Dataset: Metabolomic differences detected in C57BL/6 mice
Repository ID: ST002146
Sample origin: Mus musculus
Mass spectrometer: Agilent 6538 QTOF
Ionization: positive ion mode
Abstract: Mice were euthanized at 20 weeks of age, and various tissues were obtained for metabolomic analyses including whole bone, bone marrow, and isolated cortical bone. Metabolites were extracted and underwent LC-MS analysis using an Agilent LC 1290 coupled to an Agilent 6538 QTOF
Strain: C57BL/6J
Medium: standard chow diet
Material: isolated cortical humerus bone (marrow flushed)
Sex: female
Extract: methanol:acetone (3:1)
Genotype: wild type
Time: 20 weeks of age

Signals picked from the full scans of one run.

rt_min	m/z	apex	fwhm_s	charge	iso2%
4.13	1230.897	2.3e3	7	-	-
4.13	907.825	2.1e3	18	-	-
4.13	776.810	2.1e3	19	-	-
4.13	905.828	2.1e3	19	-	-
4.13	579.888	1.8e3	11	-	-
4.13	1141.860	1.7e3	7	-	-
4.13	1159.827	1.4e3	7	-	-
4.16	350.920	8.7e3	26	-	-
4.16	537.906	8.4e3	23	-	-
4.16	553.881	6.1e3	25	-	-
4.16	555.871	5.5e3	15	-	-
4.16	392.909	4.5e3	25	-	-
4.16	408.882	4.5e3	26	-	-
4.16	741.322	3.3e3	8	-	-
4.16	725.349	2.9e3	10	-	-
4.16	686.899	2.8e3	20	-	-
4.16	758.837	2.3e3	26	-	-
4.16	776.800	2.3e3	8	-	-
4.16	597.863	2.2e3	11	-	-
4.16	865.842	2.1e3	11	-	-
4.16	742.856	2.0e3	20	-	-
4.16	450.865	1.8e3	23	-	-
4.16	981.757	1.7e3	11	-	-
4.16	669.797	1.6e3	8	-	-
4.18	106.108	1.1e4	31	-	-
4.18	632.362	5.2e3	10	2	-
4.18	539.900	4.4e3	22	-	-
4.18	466.836	2.3e3	18	-	-
4.18	1144.727	1.4e3	10	-	-
4.18	948.815	1.4e3	14	1	-
4.20	648.343	9.9e3	11	2	-
4.20	374.934	5.3e3	23	-	-
4.20	713.326	3.0e3	8	-	-
4.20	464.840	2.6e3	22	-	-
4.20	542.862	2.3e3	10	-	-
4.20	448.866	2.3e3	23	-	-
4.20	332.198	2.2e3	8	-	-
4.20	1257.721	2.1e3	18	1	-
4.20	380.992	1.6e3	8	-	-
4.23	390.906	8.6e3	10	-	-
